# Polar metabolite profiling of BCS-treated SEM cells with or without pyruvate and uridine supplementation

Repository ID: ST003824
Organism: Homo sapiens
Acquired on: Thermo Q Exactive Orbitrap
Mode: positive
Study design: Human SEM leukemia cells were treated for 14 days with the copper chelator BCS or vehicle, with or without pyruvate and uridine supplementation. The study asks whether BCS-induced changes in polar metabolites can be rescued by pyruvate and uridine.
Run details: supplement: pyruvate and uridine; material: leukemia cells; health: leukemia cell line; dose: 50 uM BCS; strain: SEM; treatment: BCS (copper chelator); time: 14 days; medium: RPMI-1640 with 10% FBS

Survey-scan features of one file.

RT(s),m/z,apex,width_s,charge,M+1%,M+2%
710,830.503,4.2e4,18,-,-,-
710,635.137,4.0e4,11,-,-,-
712,619.160,2.5e5,11,1,21,-
712,278.086,1.9e5,12,-,-,-
712,454.095,8.8e4,11,-,-,-
712,300.067,7.3e4,8,-,-,-
712,230.065,5.0e4,14,-,-,-
714,428.081,1.9e5,15,1,17,-
714,706.505,8.2e4,25,-,-,-
714,410.071,7.7e4,17,-,-,-
714,433.037,5.2e4,12,-,-,-
714,427.085,4.7e4,14,-,-,-
715,322.075,2.0e5,12,-,-,-
715,319.075,1.3e5,9,-,-,-
715,618.192,1.1e5,11,-,-,-
715,175.180,9.4e4,43,-,-,-
715,71.085,3.8e4,55,-,-,-
717,263.087,2.6e5,12,-,-,-
717,245.076,9.9e4,11,-,-,-
717,164.920,5.8e4,14,-,-,-
718,249.071,1.6e5,11,-,-,-
718,142.938,1.5e5,12,-,-,-
718,618.318,6.4e4,28,-,-,-
718,262.887,5.1e4,8,-,-,-
720,621.933,6.3e4,8,-,-,-
720,215.081,6.0e4,11,-,-,-
721,618.067,1.7e5,51,-,-,-
721,621.312,9.0e4,14,-,-,-
721,830.585,6.9e4,9,-,-,-
721,365.080,5.0e4,12,-,-,-
721,561.965,5.0e4,17,-,-,-
721,566.921,4.1e4,20,-,-,-
721,716.976,3.9e4,12,-,-,-
723,523.970,2.2e5,15,1,21,-
723,364.097,1.8e5,12,-,-,-
723,528.939,9.7e4,18,-,-,-
723,412.106,9.3e4,9,-,-,-
723,563.945,7.8e4,18,-,-,-
723,990.908,7.0e4,12,-,-,-
723,97.028,6.8e4,17,-,-,-
723,569.950,4.9e4,23,-,-,-
723,617.691,3.9e4,25,-,-,-
724,547.971,4.4e5,17,1,28,15
724,444.029,3.7e5,18,1,14,-
724,524.954,9.8e4,15,-,-,-
724,710.500,9.0e4,29,-,-,-
724,830.501,6.6e4,65,-,-,-
724,466.011,6.5e4,20,-,-,-
724,97.026,5.9e4,15,-,-,-
724,568.091,4.6e4,32,-,-,-
724,340.061,3.7e4,11,-,-,-
726,384.075,3.7e5,12,1,14,-
726,506.957,2.5e5,29,-,-,-
726,389.030,2.3e5,14,1,14,-
726,417.968,1.6e5,17,-,-,-
726,710.357,1.4e5,41,-,-,-
726,370.095,1.1e5,12,-,-,-
726,528.925,7.9e4,21,-,-,-
726,405.005,7.9e4,18,-,-,-
726,310.007,6.9e4,14,-,-,-
726,292.981,4.8e4,9,-,-,-
726,604.920,4.7e4,17,-,-,-
726,522.929,3.8e4,11,-,-,-
726,307.076,3.8e4,8,-,-,-
727,375.051,4.6e4,9,-,-,-
729,297.055,9.1e4,14,-,-,-
729,256.029,9.1e4,14,-,-,-
729,439.937,7.6e4,17,-,-,-
729,422.034,4.2e4,37,-,-,-
729,698.964,3.9e4,8,-,-,-
730,236.997,6.8e4,14,-,-,-
730,372.033,4.9e4,14,-,-,-
730,264.071,4.5e4,12,-,-,-
732,215.016,3.2e5,12,-,-,-
732,706.362,1.2e5,18,-,-,-
733,710.071,3.7e5,34,-,-,-
733,830.752,7.9e4,34,-,-,-
733,455.022,4.4e4,17,-,-,-
733,341.001,4.3e4,20,-,-,-
733,435.977,4.1e4,14,-,-,-
735,709.927,3.5e5,43,-,-,-
735,705.932,9.7e4,28,-,-,-
735,416.984,4.6e4,40,-,-,-
735,710.643,4.2e4,32,-,-,-
735,250.050,4.1e4,23,-,-,-
735,988.106,4.0e4,14,-,-,-
737,993.499,1.6e5,20,-,-,-
737,706.076,1.2e5,67,-,-,-
737,827.749,1.0e5,23,-,-,-
737,176.139,6.7e4,24,-,-,-
738,710.214,2.8e5,29,-,-,-
738,828.083,2.5e5,31,3,89,-
738,827.916,2.2e5,18,3,125,-
738,385.045,1.7e5,17,-,-,-
738,606.082,1.1e5,12,-,-,-
738,284.990,1.0e5,24,-,-,-
738,823.589,9.4e4,20,-,-,-
738,993.098,7.2e4,15,1,97,-
738,464.938,7.1e4,26,-,-,-
738,621.187,6.5e4,51,2,53,-
738,499.949,5.9e4,18,-,-,-
740,709.784,2.2e5,49,-,-,-
740,234.076,1.9e5,26,-,-,-
740,319.999,1.8e5,23,1,14,-
740,993.700,1.5e5,21,-,-,-
740,993.900,1.2e5,21,-,-,-
740,993.298,1.0e5,23,1,53,-
740,278.973,8.6e4,20,-,-,-
740,243.054,8.6e4,32,-,-,-
740,823.923,5.3e4,26,-,-,-
740,266.050,4.2e4,6,-,-,-
741,243.964,5.3e5,23,1,7,-
741,505.957,3.6e5,18,-,-,-
741,189.159,2.4e5,17,-,-,-
741,304.022,1.5e5,20,1,17,15
741,259.938,9.0e4,24,-,-,-
741,271.005,8.0e4,9,-,-,-
741,483.971,7.4e4,21,-,-,-
741,823.422,6.2e4,32,3,86,-
741,292.987,6.2e4,12,-,-,-
741,507.960,5.9e4,20,-,-,-
741,322.032,5.3e4,21,-,-,-
741,286.979,5.3e4,11,-,-,-
741,296.984,4.0e4,15,-,-,-
741,477.967,3.9e4,15,-,-,-
743,345.048,1.3e5,21,1,21,-
743,387.041,6.7e4,15,-,-,-
743,158.093,4.6e4,52,-,-,-
744,709.641,1.0e5,31,-,-,-
744,361.038,7.6e4,14,-,-,-
744,527.939,6.8e4,17,-,-,-
744,546.987,6.0e4,15,-,-,-
744,240.142,5.4e4,77,-,-,-
744,705.789,4.4e4,17,-,-,-
746,383.020,6.7e4,15,-,-,-
746,112.050,6.5e4,40,-,-,-
746,464.079,5.3e4,11,-,-,-
746,378.064,4.6e4,15,-,-,-
746,828.918,3.7e4,28,-,-,-
747,306.092,5.3e5,11,1,11,-
747,328.073,3.9e5,11,1,10,-
747,263.086,1.1e5,11,-,-,-
747,344.047,7.1e4,11,-,-,-
747,830.336,6.6e4,23,-,-,-
749,218.987,7.1e4,12,-,-,-
749,70.065,6.5e4,25,-,-,-
750,115.086,2.7e5,15,-,-,-
750,370.095,4.7e4,11,-,-,-
752,407.040,5.2e4,12,-,-,-
752,191.139,3.7e4,18,-,-,-
753,402.085,8.3e4,14,-,-,-
753,221.003,6.3e4,85,-,-,-
755,369.247,1.0e5,18,-,-,-
755,830.586,4.3e4,23,-,-,-
756,142.948,4.5e4,271,-,-,-
756,296.044,3.9e4,88,-,-,-
758,621.437,8.2e4,20,-,-,-
759,424.100,2.0e5,12,1,17,-
759,584.135,6.3e4,26,-,-,-
759,446.081,3.7e4,9,-,-,-
769,144.102,2.2e5,20,-,-,-
770,161.128,5.3e5,20,1,7,-
776,621.563,5.3e4,29,-,-,-
776,175.144,4.3e4,28,-,-,-
780,405.007,7.3e4,12,-,-,-
780,563.973,7.2e4,23,-,-,-
780,598.065,6.7e4,11,-,-,-
780,586.991,5.6e4,17,-,-,-
780,603.022,3.8e4,8,-,-,-
781,523.996,4.7e5,22,1,11,-
781,545.964,1.5e5,22,1,23,-
783,152.056,5.6e4,54,-,-,-
783,255.097,5.0e4,45,-,-,-
783,368.080,3.8e4,15,-,-,-
786,377.117,4.6e4,9,-,-,-
786,197.117,3.8e4,419,-,-,-
787,710.644,4.0e4,31,-,-,-
789,366.064,5.6e4,12,-,-,-
790,621.312,6.8e4,6,-,-,-
798,101.071,5.7e5,60,-,-,-
806,988.581,6.3e4,19,-,-,-
808,988.522,7.1e4,5,-,-,-
808,988.638,5.5e4,19,-,-,-
812,127.061,8.1e4,139,-,-,-
812,177.108,5.4e4,20,-,-,-
814,199.091,8.4e4,22,-,-,-
814,84.080,6.5e4,20,-,-,-
814,988.697,5.1e4,17,-,-,-
815,154.123,2.3e5,17,-,-,-
817,90.094,1.1e5,15,-,-,-
817,347.070,6.5e4,12,-,-,-
817,830.418,4.3e4,12,-,-,-
817,368.262,3.7e4,416,-,-,-
818,246.180,1.7e5,19,-,-,-
818,136.100,1.1e5,19,-,-,-
818,388.020,7.7e4,14,-,-,-
818,154.130,6.0e4,15,-,-,-
818,382.013,4.9e4,12,-,-,-
820,304.065,4.3e5,11,1,13,-
820,360.031,4.2e5,9,1,11,-
820,367.132,3.7e5,9,1,14,-
820,366.038,2.9e5,12,1,10,-
820,665.124,2.5e5,9,1,22,-
820,286.054,1.1e5,12,-,-,-
820,276.070,1.1e5,11,-,-,-
820,476.194,8.4e4,11,-,-,-
820,194.044,8.2e4,11,-,-,-
820,258.060,6.9e4,9,-,-,-
820,212.055,6.7e4,12,-,-,-
820,385.070,5.1e4,11,-,-,-
820,687.103,4.6e4,6,-,-,-
820,310.221,3.7e4,335,-,-,-
821,401.047,4.0e4,11,-,-,-
825,100.087,1.8e5,51,-,-,-
826,621.312,4.5e4,23,-,-,-
826,109.101,4.2e4,450,-,-,-
828,536.007,4.5e4,29,-,-,-
834,714.720,1.2e5,19,-,-,-
834,779.602,9.8e4,23,-,-,-
834,714.469,5.5e4,31,3,187,-
834,779.874,4.1e4,11,-,-,-
835,779.420,7.6e4,37,-,-,-
835,828.585,4.2e4,12,-,-,-
835,449.335,3.7e4,39,-,-,-
837,714.553,9.7e4,22,3,113,-
837,779.328,6.1e4,19,-,-,-
838,714.636,1.5e5,19,-,-,-
838,857.359,5.0e4,22,-,-,-
840,70.065,1.5e5,9,-,-,-
840,175.107,7.8e4,17,-,-,-
840,175.058,5.2e4,22,-,-,-
840,157.108,4.1e4,18,-,-,-
842,175.109,2.2e5,14,-,-,-
842,779.510,8.6e4,34,-,-,-
842,123.117,5.0e4,264,-,-,-
842,175.104,4.9e4,14,-,-,-
843,185.118,1.6e5,12,-,-,-
843,709.928,1.2e5,59,-,-,-
843,213.074,4.4e4,15,-,-,-
843,294.226,4.3e4,445,-,-,-
843,237.080,3.7e4,14,-,-,-
845,176.116,4.6e5,23,1,6,-
845,175.112,2.6e5,14,-,-,-
845,175.111,2.5e5,22,-,-,-
845,184.130,2.4e5,23,-,-,-
845,219.082,1.5e5,20,-,-,-
845,179.090,6.4e4,22,-,-,-
845,175.131,6.2e4,22,-,-,-
845,238.114,6.1e4,20,-,-,-
845,219.108,4.2e4,17,-,-,-
845,252.188,3.9e4,392,-,-,-
846,197.100,4.3e5,20,1,7,-
846,158.092,3.1e5,22,-,-,-
846,70.065,1.7e5,14,-,-,-
846,138.105,1.2e5,22,-,-,-
846,75.075,8.3e4,22,-,-,-
846,229.090,8.1e4,17,-,-,-
846,187.131,7.0e4,20,-,-,-
846,177.112,4.1e4,448,-,-,-
846,179.063,3.9e4,415,-,-,-
846,185.153,3.8e4,415,-,-,-
848,130.097,2.3e5,20,-,-,-
848,207.109,2.2e5,17,-,-,-
848,167.103,1.1e5,20,-,-,-
848,253.096,5.9e4,22,-,-,-
848,827.916,5.4e4,78,-,-,-
848,122.084,4.4e4,18,-,-,-
848,714.970,4.3e4,9,-,-,-
848,366.064,3.8e4,17,-,-,-
848,98.096,3.8e4,450,-,-,-
849,185.118,1.7e5,18,-,-,-
849,218.186,1.7e5,53,-,-,-
849,73.065,5.9e4,221,-,-,-
849,200.037,4.0e4,233,-,-,-
851,185.124,2.9e5,23,-,-,-
851,779.693,6.5e4,9,-,-,-
851,356.277,5.0e4,290,-,-,-
851,136.105,3.9e4,400,-,-,-
854,175.127,1.4e5,15,-,-,-
863,143.154,1.0e5,468,-,-,-
868,828.584,4.1e4,26,-,-,-
876,189.134,9.6e4,19,-,-,-
876,521.063,6.0e4,17,-,-,-
887,125.038,3.8e4,283,-,-,-
891,72.081,1.5e5,321,-,-,-
891,212.212,4.6e4,457,-,-,-
893,184.180,1.2e5,466,-,-,-
894,431.382,3.8e4,115,-,-,-
896,157.133,6.8e4,469,-,-,-
897,448.348,4.1e4,338,-,-,-
897,133.101,3.7e4,444,-,-,-
905,709.642,5.5e4,25,-,-,-
907,262.887,5.5e4,17,-,-,-
908,257.932,1.4e5,19,-,-,-
916,456.936,1.2e5,19,1,24,-
922,111.091,3.9e5,637,-,-,-
922,115.123,1.1e5,496,-,-,-
922,429.998,8.6e4,15,-,-,-
922,464.371,5.1e4,104,-,-,-
924,296.044,4.9e4,95,-,-,-
927,116.045,6.2e4,37,-,-,-
939,82.013,4.4e4,311,-,-,-
947,182.165,4.4e4,294,-,-,-
949,798.991,4.0e4,17,-,-,-
949,322.908,3.7e4,193,-,-,-
950,172.133,1.6e5,454,-,-,-
960,139.018,1.0e5,314,-,-,-
963,180.044,5.4e4,204,-,-,-
966,375.935,6.7e4,134,-,-,-
969,141.051,3.7e4,314,-,-,-
985,176.103,1.5e5,25,-,-,-
985,97.991,9.0e4,401,-,-,-
985,367.092,4.2e4,89,-,-,-
989,311.944,5.6e4,151,-,-,-
992,171.101,5.6e4,171,-,-,-
997,158.165,2.3e5,89,-,-,-
997,89.107,8.6e4,278,-,-,-
1000,233.967,5.4e4,101,-,-,-
1005,79.021,8.2e4,106,-,-,-
1005,256.983,4.0e4,195,-,-,-
1013,828.251,3.9e4,55,-,-,-
1016,452.879,5.1e4,111,-,-,-
1017,164.103,2.4e5,47,-,-,-
1017,273.959,4.7e4,86,-,-,-
1017,223.096,3.9e4,349,-,-,-
1019,125.107,6.2e4,236,-,-,-
1022,297.959,6.0e4,120,-,-,-
1024,378.898,4.0e4,173,-,-,-
1025,274.993,5.4e4,142,-,-,-
1027,171.102,4.8e4,47,-,-,-
1030,186.148,4.0e4,416,-,-,-
1031,351.935,8.4e4,129,-,-,-
1031,197.016,7.8e4,139,-,-,-
1036,374.901,1.4e5,84,-,-,-
1038,119.039,5.0e4,61,-,-,-
1038,175.015,3.8e4,48,-,-,-
1042,274.943,3.9e4,90,-,-,-
1044,198.000,6.6e4,123,-,-,-
1044,462.145,5.8e4,250,-,-,-
1044,223.063,5.1e4,191,-,-,-
1044,143.106,4.3e4,450,-,-,-
1045,221.016,3.7e4,187,-,-,-
1049,440.941,5.9e4,20,-,-,-
1049,438.839,4.7e4,69,-,-,-
1050,143.039,1.5e5,123,-,-,-
1050,161.050,6.8e4,89,-,-,-
1050,709.927,4.7e4,17,-,-,-
1052,136.949,4.4e4,115,-,-,-
1052,162.929,4.3e4,67,-,-,-
1053,296.924,9.4e4,42,-,-,-
1053,378.872,4.2e4,33,-,-,-
1055,290.883,6.9e4,12,-,-,-
1055,218.948,5.6e4,22,-,-,-
1055,164.930,4.5e4,59,-,-,-
1055,362.896,4.3e4,11,-,-,-
1056,398.870,3.8e4,9,-,-,-
1058,252.996,5.9e4,366,-,-,-
1059,199.169,1.4e5,501,-,-,-
1059,221.138,4.4e4,469,-,-,-
1061,129.138,3.2e5,396,-,-,-
1061,153.127,3.8e4,263,-,-,-
1062,186.944,1.2e5,56,-,-,-
1062,160.180,9.6e4,21,-,-,-
1062,169.122,6.9e4,495,-,-,-
1062,199.132,5.2e4,9,-,-,-
1064,144.927,2.6e5,48,-,-,-
1064,202.921,1.1e5,10,-,-,-
1065,180.963,1.8e5,13,-,-,-
1065,84.962,1.6e5,18,-,-,-
1065,308.884,7.8e4,7,-,-,-
1067,250.891,1.3e5,10,-,-,-
1067,249.184,1.2e5,18,-,-,-
1067,70.753,8.4e4,6,-,-,-
1068,128.914,5.1e5,7,-,-,-
1068,212.032,1.9e5,25,-,-,-
1068,304.247,1.5e5,152,-,-,-
1070,398.838,2.8e5,21,-,-,-
1070,185.114,1.8e5,29,-,-,-
1070,261.130,1.5e5,28,-,-,-
1070,234.821,1.4e5,31,-,-,-
1070,84.969,1.2e5,10,-,-,-
1070,528.886,1.2e5,9,-,-,-
1070,86.973,1.0e5,15,-,-,-
1070,331.207,8.8e4,12,-,-,-
1071,778.820,3.7e5,19,-,-,-
1071,435.853,3.3e5,31,-,-,-
1071,315.904,2.5e5,25,-,-,-
1071,845.266,2.4e5,13,-,-,-
1071,700.789,2.3e5,23,-,-,-
1071,960.248,2.3e5,22,-,-,-
1071,466.884,2.1e5,23,-,-,-
1071,644.335,1.8e5,23,-,-,-
1071,275.030,1.3e5,16,-,-,-
1073,824.760,5.0e5,22,-,-,-
1073,571.846,4.6e5,23,-,-,-
1073,721.771,3.6e5,21,-,-,-
1073,613.333,3.4e5,18,-,-,-
1073,941.709,3.3e5,22,-,-,-
1073,239.088,3.1e5,15,-,-,-
1073,173.078,2.9e5,21,-,-,-
